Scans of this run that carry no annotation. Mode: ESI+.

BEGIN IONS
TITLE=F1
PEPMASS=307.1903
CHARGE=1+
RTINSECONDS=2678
139.836 5
141.052 21
148.988 100
166.945 16
250.915 11
289.198 27
END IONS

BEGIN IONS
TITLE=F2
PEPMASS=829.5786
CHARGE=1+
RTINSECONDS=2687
184.073 100
185.077 10
219.174 89
246.858 4
END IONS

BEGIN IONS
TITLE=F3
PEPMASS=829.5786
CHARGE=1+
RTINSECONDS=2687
400.315 22
437.451 60
595.479 50
627.371 100
636.612 82
645.579 24
713.449 36
732.724 92
743.375 87
769.654 37
770.501 57
771.757 57
772.642 50
811.409 51
END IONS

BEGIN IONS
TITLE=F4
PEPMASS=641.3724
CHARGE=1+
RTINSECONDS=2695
203.085 5
283.208 11
301.227 22
319.145 11
339.214 6
341.400 100
355.297 6
369.345 10
385.259 5
395.374 13
435.355 8
439.218 8
515.519 5
540.595 4
541.601 7
557.609 8
575.501 11
584.384 6
624.684 5
END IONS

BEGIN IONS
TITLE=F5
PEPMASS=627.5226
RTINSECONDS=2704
265.306 4
269.185 6
270.217 7
271.229 5
339.255 53
340.262 100
341.277 84
END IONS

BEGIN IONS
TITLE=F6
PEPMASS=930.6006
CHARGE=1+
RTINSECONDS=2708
286.959 37
625.574 100
843.536 8
930.613 11
END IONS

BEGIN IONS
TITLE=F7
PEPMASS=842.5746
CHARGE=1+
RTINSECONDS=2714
184.019 27
500.048 33
650.110 42
657.594 100
671.466 97
726.631 83
824.445 49
825.271 75
END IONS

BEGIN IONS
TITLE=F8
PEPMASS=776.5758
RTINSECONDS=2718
184.071 81
184.882 7
291.286 8
366.252 5
383.165 5
390.316 6
507.975 7
520.455 10
522.277 5
538.389 10
630.473 22
635.793 55
650.740 11
720.831 13
728.439 10
758.709 100
END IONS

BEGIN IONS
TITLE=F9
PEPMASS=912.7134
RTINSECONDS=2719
287.070 10
528.344 9
584.386 10
589.622 8
623.781 19
625.795 9
648.917 11
649.748 100
650.670 27
651.490 8
652.667 68
693.635 10
725.972 10
727.579 55
759.631 16
767.272 8
771.617 15
808.267 9
811.829 12
814.697 18
825.655 34
836.704 9
849.798 14
868.746 9
876.540 9
894.739 78
895.640 33
903.495 11
END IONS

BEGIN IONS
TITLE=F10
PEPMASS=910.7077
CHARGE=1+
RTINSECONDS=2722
283.103 20
284.156 7
285.092 15
582.659 5
626.677 5
628.674 10
647.712 13
648.566 45
649.562 48
650.625 100
651.635 4
668.789 5
724.961 6
725.694 82
812.669 6
832.419 4
858.177 5
892.648 11
END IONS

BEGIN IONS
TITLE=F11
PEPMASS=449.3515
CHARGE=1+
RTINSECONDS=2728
99.103 12
100.122 5
140.997 70
142.046 61
143.143 16
149.061 5
289.200 29
290.110 87
291.126 100
291.763 8
308.153 14
309.192 27
431.388 12
449.354 18
END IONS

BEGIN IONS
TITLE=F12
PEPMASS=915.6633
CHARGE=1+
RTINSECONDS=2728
227.078 6
266.095 14
469.360 100
624.524 12
652.004 7
660.571 7
673.666 9
771.589 8
818.782 4
882.961 20
897.720 21
END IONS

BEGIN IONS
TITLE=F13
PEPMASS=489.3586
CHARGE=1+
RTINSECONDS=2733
208.111 8
350.351 35
351.268 6
388.270 9
406.307 24
471.352 60
472.343 100
473.348 20
END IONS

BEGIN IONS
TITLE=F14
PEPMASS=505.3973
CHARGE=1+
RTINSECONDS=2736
163.110 10
177.006 6
282.340 12
321.224 14
340.337 8
351.186 11
433.720 28
442.362 13
447.376 19
460.389 100
475.703 14
477.579 12
487.390 41
488.306 45
496.954 30
END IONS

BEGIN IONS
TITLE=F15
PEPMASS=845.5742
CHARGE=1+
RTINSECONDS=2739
163.111 10
184.073 11
219.174 100
222.014 5
470.227 8
576.270 8
END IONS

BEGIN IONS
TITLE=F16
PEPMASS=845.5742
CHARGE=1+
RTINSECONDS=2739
219.170 29
322.228 31
576.399 82
577.423 42
657.506 45
716.536 8
755.777 100
786.618 66
END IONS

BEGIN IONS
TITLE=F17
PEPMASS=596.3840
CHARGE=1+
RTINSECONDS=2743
383.140 11
439.203 100
495.265 62
551.328 12
END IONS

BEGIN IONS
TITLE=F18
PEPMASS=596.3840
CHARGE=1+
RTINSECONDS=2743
157.196 5
390.422 5
487.371 5
489.292 5
551.348 100
553.294 9
580.254 29
587.273 7
END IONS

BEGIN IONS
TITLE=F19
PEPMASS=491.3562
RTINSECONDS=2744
210.016 4
294.369 4
390.385 5
408.397 11
473.395 48
474.464 100
END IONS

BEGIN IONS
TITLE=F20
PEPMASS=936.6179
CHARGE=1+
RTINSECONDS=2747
221.210 12
286.101 18
483.184 14
557.337 12
577.792 12
581.438 18
613.701 21
623.448 12
626.685 14
663.355 100
676.686 19
691.835 14
693.409 21
723.611 21
751.536 24
753.459 21
764.605 13
833.582 14
838.500 22
845.409 13
851.800 15
876.869 13
878.450 71
880.923 14
900.837 20
907.564 59
918.576 98
919.541 40
END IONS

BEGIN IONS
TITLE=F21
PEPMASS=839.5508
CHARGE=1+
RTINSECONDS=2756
340.203 20
371.250 50
527.291 54
560.410 42
654.641 26
685.562 51
699.568 85
704.033 84
715.531 31
716.315 36
742.098 82
752.396 85
765.800 77
783.477 56
807.520 26
821.656 100
822.746 37
END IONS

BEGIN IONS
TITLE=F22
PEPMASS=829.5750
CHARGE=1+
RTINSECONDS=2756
125.892 5
178.971 49
184.073 100
184.908 5
185.077 16
219.173 73
245.929 4
312.285 4
473.443 5
585.288 5
651.533 14
673.515 34
677.760 4
742.446 19
765.478 4
772.466 4
END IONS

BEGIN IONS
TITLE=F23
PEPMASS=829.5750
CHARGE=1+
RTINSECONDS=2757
280.320 14
525.273 60
563.104 29
599.272 13
617.854 15
673.708 100
731.374 25
741.340 47
742.549 92
755.656 5
797.831 33
END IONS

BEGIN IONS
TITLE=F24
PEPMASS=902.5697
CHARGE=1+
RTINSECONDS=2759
717.426 7
718.578 12
719.713 26
726.479 5
814.944 7
815.644 13
842.544 14
843.599 100
844.870 5
END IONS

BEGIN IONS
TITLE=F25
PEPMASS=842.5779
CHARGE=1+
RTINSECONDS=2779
510.339 7
625.636 5
712.353 9
718.519 15
757.526 5
783.552 100
784.708 9
824.622 8
END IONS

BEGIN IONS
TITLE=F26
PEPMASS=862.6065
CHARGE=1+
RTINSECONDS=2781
207.975 5
491.569 6
513.169 6
621.407 5
655.517 5
675.533 11
676.557 33
677.579 100
722.580 8
764.575 46
770.870 6
771.542 5
775.636 46
777.652 21
799.611 7
803.437 16
805.055 10
817.710 6
818.815 6
845.008 16
END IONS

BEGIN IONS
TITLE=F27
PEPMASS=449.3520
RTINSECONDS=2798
99.124 7
100.124 9
141.107 57
142.100 27
143.146 9
148.945 8
149.928 8
289.076 40
290.124 100
291.119 100
307.185 4
308.227 13
309.256 15
431.383 19
END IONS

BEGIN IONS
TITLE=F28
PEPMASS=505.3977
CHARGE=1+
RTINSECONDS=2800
135.087 6
168.087 6
206.002 6
233.940 6
247.132 8
299.008 4
302.174 7
320.358 11
365.119 7
390.454 26
393.359 9
401.105 5
417.291 6
428.346 5
431.112 7
449.430 4
459.117 15
460.413 100
473.396 52
478.188 4
486.366 11
487.417 42
488.251 18
496.887 36
END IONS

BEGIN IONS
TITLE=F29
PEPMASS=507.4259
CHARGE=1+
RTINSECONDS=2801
225.076 5
253.090 9
447.467 7
451.374 5
461.547 19
462.355 100
489.461 33
END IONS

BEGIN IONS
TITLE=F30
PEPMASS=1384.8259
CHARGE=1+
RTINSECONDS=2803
716.297 12
734.264 36
739.266 29
785.612 11
826.577 39
837.529 5
1075.287 18
1100.368 14
1127.746 27
1199.108 21
1297.782 32
1313.140 11
1348.571 12
1384.838 100
END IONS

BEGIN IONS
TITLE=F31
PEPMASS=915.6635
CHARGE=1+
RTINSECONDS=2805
286.949 5
469.357 100
612.561 4
624.608 5
627.455 5
634.737 6
730.509 7
731.508 10
753.594 7
770.654 9
774.642 4
775.773 4
828.478 10
829.550 14
830.491 6
897.707 19
898.679 10
END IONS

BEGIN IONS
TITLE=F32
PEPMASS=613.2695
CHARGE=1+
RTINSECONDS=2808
239.153 42
339.953 20
595.593 20
596.224 100
END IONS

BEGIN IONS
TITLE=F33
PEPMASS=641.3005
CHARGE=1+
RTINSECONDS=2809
177.056 14
312.263 31
335.334 23
341.383 29
395.349 53
401.391 46
439.380 45
472.923 25
557.665 39
585.348 19
614.699 34
622.464 62
623.534 100
END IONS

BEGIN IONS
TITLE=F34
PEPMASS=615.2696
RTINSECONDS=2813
239.242 32
240.244 5
241.276 6
340.013 5
341.959 12
570.355 14
598.201 100
END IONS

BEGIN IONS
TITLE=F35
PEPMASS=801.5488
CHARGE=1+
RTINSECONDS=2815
477.342 19
495.390 17
515.275 10
557.554 17
618.575 9
619.367 17
669.455 21
671.374 11
678.552 13
699.475 9
703.385 27
715.277 19
717.539 6
741.679 5
742.480 43
757.545 23
758.771 8
773.547 6
783.440 100
785.626 40
END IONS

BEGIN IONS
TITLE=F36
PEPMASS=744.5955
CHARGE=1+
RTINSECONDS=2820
146.981 30
184.073 39
188.167 16
203.927 15
217.777 18
235.263 17
338.761 16
459.694 15
464.823 17
561.501 100
603.537 18
643.082 14
685.501 33
END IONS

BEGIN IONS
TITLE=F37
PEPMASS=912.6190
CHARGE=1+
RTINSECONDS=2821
105.069 43
152.123 38
184.073 70
239.807 43
328.045 48
346.916 36
435.321 35
616.890 40
729.384 100
764.157 42
769.648 45
END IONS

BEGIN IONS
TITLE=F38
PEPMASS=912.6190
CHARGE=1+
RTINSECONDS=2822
286.984 8
297.302 20
410.222 9
456.756 8
577.561 20
607.497 6
630.121 9
652.532 18
725.600 8
726.803 28
727.685 100
729.078 12
729.859 19
730.533 10
769.408 6
771.696 13
800.772 9
825.524 59
827.591 24
829.523 9
840.244 8
849.690 6
853.486 74
854.660 26
855.618 8
876.385 9
893.745 10
894.654 45
END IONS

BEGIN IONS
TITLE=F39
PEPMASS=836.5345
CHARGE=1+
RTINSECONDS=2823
649.575 4
650.553 11
651.568 100
738.656 7
749.475 7
818.596 5
END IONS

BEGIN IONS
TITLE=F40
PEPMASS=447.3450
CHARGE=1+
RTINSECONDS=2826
99.110 6
141.051 47
148.943 8
289.118 100
307.173 16
END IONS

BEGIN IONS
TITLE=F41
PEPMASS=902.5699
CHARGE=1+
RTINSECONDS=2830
348.294 6
355.315 10
394.712 12
420.297 11
438.278 11
464.084 12
572.465 5
620.291 5
646.290 10
676.328 9
682.537 8
696.550 16
717.533 100
726.400 9
761.397 14
765.545 5
784.636 7
804.595 23
814.734 8
815.580 78
816.532 18
822.458 5
828.855 5
836.384 6
842.957 5
843.589 28
873.434 8
884.531 15
END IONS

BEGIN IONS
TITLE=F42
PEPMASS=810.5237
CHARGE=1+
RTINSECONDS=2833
184.025 16
484.310 16
510.243 9
525.384 6
571.053 21
611.822 26
613.281 11
624.628 11
625.500 21
648.730 13
712.627 31
724.458 6
775.037 5
780.583 12
791.752 19
792.798 18
810.533 100
END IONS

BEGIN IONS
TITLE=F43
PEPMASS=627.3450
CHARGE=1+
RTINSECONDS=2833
128.962 7
171.077 13
189.214 6
213.047 5
215.215 5
322.262 7
340.376 59
341.405 100
343.280 22
344.328 5
345.344 7
390.432 5
463.532 5
609.615 8
619.952 5
END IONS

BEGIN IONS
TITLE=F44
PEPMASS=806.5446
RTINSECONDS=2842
183.999 73
185.076 21
186.096 7
207.962 7
370.252 11
588.396 33
599.687 7
621.602 26
665.576 29
708.599 6
719.588 14
726.770 4
747.526 7
763.502 13
788.546 100
789.720 7
END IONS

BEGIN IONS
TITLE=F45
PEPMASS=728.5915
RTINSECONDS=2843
546.536 24
547.536 46
548.557 100
549.614 6
550.529 9
564.592 9
565.560 23
566.624 42
END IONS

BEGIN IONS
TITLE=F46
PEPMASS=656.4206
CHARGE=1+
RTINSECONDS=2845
443.176 5
499.239 100
555.302 64
611.364 13
END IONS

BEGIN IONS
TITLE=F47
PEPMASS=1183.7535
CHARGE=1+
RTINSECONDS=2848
352.175 29
433.259 9
533.021 17
574.404 11
625.209 21
682.470 31
759.555 10
767.719 14
802.923 7
826.565 12
873.297 11
879.682 11
892.923 25
927.291 11
956.690 14
970.869 17
978.818 20
1066.661 30
1094.842 13
1123.819 12
1124.975 28
1136.001 41
1140.647 16
1163.663 31
1165.776 100
1166.893 34
END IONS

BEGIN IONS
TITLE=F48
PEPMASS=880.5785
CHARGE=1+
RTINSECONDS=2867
183.968 100
373.108 13
487.210 21
488.320 7
530.233 8
552.227 87
553.235 25
695.603 29
735.605 6
736.648 5
793.472 37
837.527 9
838.518 6
862.874 5
END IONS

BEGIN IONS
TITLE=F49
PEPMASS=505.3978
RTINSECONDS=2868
97.974 17
108.044 100
116.129 18
143.845 18
226.826 19
322.749 20
445.800 21
END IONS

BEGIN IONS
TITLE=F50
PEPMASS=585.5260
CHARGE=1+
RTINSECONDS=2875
143.139 4
145.124 4
157.146 5
159.059 4
161.064 4
169.143 5
171.101 12
173.167 5
185.106 6
187.116 4
199.124 6
201.064 4
203.144 27
213.064 5
227.129 4
263.299 5
269.166 100
271.206 15
281.195 31
287.188 25
299.324 9
325.317 4
343.249 8
353.435 13
395.375 5
527.440 4
567.427 13
568.419 6
END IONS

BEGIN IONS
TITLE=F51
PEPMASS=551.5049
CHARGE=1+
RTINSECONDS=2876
123.109 10
137.081 9
151.054 5
221.172 11
239.128 100
495.382 5
533.361 7
END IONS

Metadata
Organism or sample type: Mus musculus
MS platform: LTQ Orbitrap Velos
Strain: C57BL/6J
Treatment: wild-type West Nile virus
Extract: MPLEx chloroform/methanol, lipid phase
Time: 2 days
Method: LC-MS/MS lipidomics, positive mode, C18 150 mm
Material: brain cortex
Title: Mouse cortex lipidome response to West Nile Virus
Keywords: omics, lipidomics, WNV
